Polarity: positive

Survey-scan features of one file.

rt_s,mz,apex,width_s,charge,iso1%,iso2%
637,926.480,1.3e4,2,1,69,-
637,716.518,1.3e4,2,-,-,-
637,400.762,1.2e4,3,2,52,-
637,380.270,1.1e4,2,-,-,-
637,422.761,1.1e4,2,-,-,-
637,421.228,1.0e4,2,-,-,-
637,404.785,9.2e3,2,-,-,-
637,484.732,9.1e3,2,2,62,-
637,370.249,6.8e3,3,2,75,-
637,625.515,6.7e3,3,-,-,-
637,603.532,6.7e3,2,-,-,-
637,306.891,6.7e3,3,-,-,-
637,462.822,6.6e3,2,-,-,-
637,343.788,6.6e3,2,-,-,-
637,485.733,6.5e3,2,-,-,-
637,599.503,6.3e3,3,-,-,-
637,269.919,5.8e3,12,-,-,-
637,577.518,5.2e3,2,-,-,-
637,492.344,5.0e3,2,-,-,-
637,284.924,4.9e3,3,-,-,-
637,433.806,4.7e3,3,-,-,-
637,406.749,3.0e4,2,2,47,-
637,471.726,1.9e4,2,2,47,-
637,335.166,1.9e4,3,1,22,-
637,242.913,1.6e4,4,-,-,-
637,379.251,1.5e4,2,2,52,-
637,299.890,1.4e4,3,1,32,-
637,393.740,1.1e4,2,-,-,-
637,421.771,9.2e3,2,-,-,-
637,359.167,7.8e3,2,-,-,-
637,480.724,6.1e3,3,-,-,-
637,389.723,6.1e3,2,-,-,-
637,434.303,5.5e3,2,-,-,-
637,458.716,5.4e3,2,2,75,-
637,526.323,4.6e3,2,-,-,-
637,167.986,1.2e4,5,-,-,-
637,419.757,1.2e4,3,2,60,-
637,256.941,9.8e3,11,-,-,-
637,432.761,8.6e3,2,2,51,-
637,479.721,5.2e3,3,-,-,-
638,163.990,5.0e4,3,1,6,93
638,247.894,2.9e4,8,-,-,-
638,369.351,2.5e4,4,1,29,-
638,303.884,1.9e4,4,-,-,-
638,951.425,8.4e3,2,-,-,-
638,135.992,8.3e3,6,-,-,-
638,286.892,8.0e3,8,-,-,-
638,953.419,7.2e3,2,-,-,-
638,465.214,6.3e3,2,2,78,-
638,90.507,2.7e4,5,-,-,-
638,124.957,2.1e4,5,-,-,-
638,149.956,1.1e4,5,-,-,-
638,91.505,1.0e4,6,-,-,-
638,99.513,8.1e3,6,-,-,-
638,108.961,7.9e3,6,-,-,-
638,225.911,7.8e3,4,-,-,-
638,150.996,4.6e3,3,-,-,-
638,131.929,4.8e4,4,-,-,-
638,124.086,4.7e4,6,-,-,-
638,138.994,2.8e4,7,-,-,-
638,241.884,2.4e4,4,-,-,-
638,246.861,2.2e4,3,-,-,-
638,133.927,1.5e4,4,-,-,-
638,279.859,1.1e4,4,-,-,-
638,184.001,8.7e3,15,-,-,-
638,254.915,7.4e3,7,-,-,-
638,279.092,6.2e3,8,-,-,-
638,117.959,4.6e3,6,-,-,-
639,97.968,5.4e4,6,-,-,-
639,277.860,2.6e4,6,-,-,-
639,142.975,2.1e4,13,-,-,-
639,261.891,1.5e4,9,-,-,-
639,285.892,1.1e4,3,-,-,-
639,278.894,9.7e3,6,-,-,-
639,155.975,9.2e3,6,-,-,-
639,294.864,8.3e3,5,-,-,-
639,156.986,7.1e3,6,-,-,-
639,295.869,6.0e3,6,-,-,-
639,359.818,5.4e3,10,-,-,-
639,149.081,4.7e3,5,-,-,-
639,184.985,4.5e3,8,-,-,-
639,111.983,3.7e4,5,-,-,-
639,275.888,2.1e4,8,-,-,-
639,408.787,8.8e3,8,-,-,-
639,127.457,6.1e3,7,-,-,-
639,195.993,5.2e3,13,1,25,-
639,378.817,4.5e3,7,-,-,-
639,81.521,1.6e4,8,-,-,-
639,127.967,1.3e4,10,-,-,-
639,297.869,5.8e3,3,-,-,-
639,61.008,5.0e3,8,-,-,-
640,126.963,1.8e4,3,-,-,-
640,136.463,1.0e4,8,-,-,-
640,125.082,8.6e3,7,-,-,-
640,147.970,5.3e3,4,-,-,-
640,118.065,9.7e3,11,-,-,-
640,90.009,8.9e3,11,-,-,-
640,88.509,5.5e3,9,-,-,-
640,252.971,4.6e3,14,-,-,-
640,158.961,5.5e4,21,-,-,-
640,112.957,1.8e4,12,-,-,-
641,260.925,2.3e4,12,-,-,-
641,176.971,1.2e4,31,-,-,-
641,331.839,6.7e3,3,-,-,-
641,237.907,5.4e3,9,-,-,-
641,244.946,5.2e3,11,-,-,-
641,304.892,5.2e3,13,-,-,-
641,299.911,4.6e3,6,-,-,-
641,129.067,1.8e4,8,-,-,-
641,208.943,1.6e4,24,-,-,-
641,72.938,6.3e3,14,-,-,-
641,215.927,6.2e3,8,-,-,-
641,376.822,5.8e3,11,-,-,-
642,258.887,5.6e4,11,-,-,-
642,219.899,2.8e4,10,-,-,-
642,68.993,2.3e4,10,-,-,-
642,297.874,6.7e3,9,-,-,-
642,388.842,6.1e3,12,1,39,-
642,243.919,5.3e3,5,-,-,-
642,276.895,3.9e4,13,-,-,-
642,347.817,3.5e4,11,-,-,-
642,404.816,5.5e3,11,-,-,-
642,246.861,2.7e4,8,-,-,-
642,115.978,2.2e4,10,-,-,-
642,98.513,1.7e4,12,-,-,-
642,202.895,5.3e3,14,-,-,-
642,465.754,5.1e3,9,-,-,-
642,365.828,4.5e3,12,-,-,-
643,248.900,2.2e4,13,-,-,-
643,363.790,1.7e4,11,1,14,-
643,348.825,7.2e3,12,-,-,-
643,318.793,5.2e3,8,-,-,-
643,269.922,5.1e3,4,-,-,-
643,111.977,3.3e4,8,-,-,-
643,285.892,1.3e4,8,-,-,-
643,264.873,7.4e3,11,-,-,-
643,175.534,4.9e3,17,-,-,-
643,285.895,1.4e4,3,-,-,-
643,231.898,1.3e4,13,-,-,-
643,320.829,9.0e3,12,-,-,-
643,272.919,8.7e3,7,-,-,-
644,243.922,5.8e3,12,-,-,-
644,155.991,8.4e3,17,-,-,-
645,259.895,4.4e4,8,-,-,-
645,305.899,1.1e4,16,-,-,-
645,152.996,7.1e3,21,-,-,-
645,182.985,5.0e4,25,-,-,-
645,148.976,5.2e3,21,-,-,-
646,167.012,1.5e4,29,-,-,-
646,171.992,2.1e4,31,-,-,-
647,199.976,5.0e3,17,-,-,-
648,334.871,7.0e3,13,-,-,-
648,273.951,1.8e4,28,-,-,-
648,131.972,7.9e3,18,-,-,-
650,275.892,4.8e3,1,-,-,-
651,261.895,5.4e3,3,-,-,-
652,318.898,7.0e3,18,-,-,-
654,236.939,7.1e3,23,-,-,-
654,200.995,2.2e4,25,-,-,-
655,279.092,6.2e3,18,-,-,-
656,336.910,5.0e3,33,-,-,-
657,219.899,6.6e3,33,-,-,-
659,236.070,1.2e4,3,-,-,-
660,257.979,4.6e3,12,-,-,-
660,316.054,2.2e4,1,-,-,-
660,88.953,1.8e4,2,-,-,-
660,280.097,8.6e3,2,-,-,-
660,77.039,6.7e3,1,-,-,-
660,220.875,6.0e3,3,-,-,-
660,218.974,6.5e3,16,-,-,-
667,279.096,6.2e3,4,-,-,-
667,218.974,5.7e3,3,-,-,-
668,255.942,9.4e3,2,-,-,-
668,276.895,5.1e3,3,-,-,-
669,273.955,1.8e4,5,-,-,-
670,236.939,5.9e3,8,-,-,-
671,276.899,4.5e3,10,-,-,-
676,279.096,5.7e3,4,-,-,-
678,279.096,5.6e3,4,-,-,-
681,236.939,5.6e3,9,-,-,-
681,219.008,5.4e3,8,-,-,-
682,219.005,5.1e3,6,-,-,-
684,236.942,5.4e3,3,-,-,-
686,279.092,5.5e3,8,-,-,-
687,279.910,4.8e3,27,-,-,-
690,279.096,6.0e4,2,-,-,-
690,362.889,2.4e4,2,-,-,-
690,88.953,2.1e4,2,-,-,-
690,198.941,1.3e4,1,-,-,-
690,77.039,1.2e4,2,-,-,-
690,231.910,7.7e3,2,-,-,-
690,100.112,6.9e3,1,-,-,-
690,368.846,6.1e3,3,-,-,-
690,236.073,3.1e4,7,-,-,-
692,279.907,4.6e3,5,-,-,-
694,279.092,5.4e3,7,-,-,-
695,236.073,2.9e4,2,-,-,-
701,257.979,1.1e4,40,-,-,-
702,236.939,4.5e3,11,-,-,-
706,257.975,1.1e4,3,-,-,-
712,257.975,1.1e4,4,-,-,-
714,128.019,2.9e4,30,-,-,-
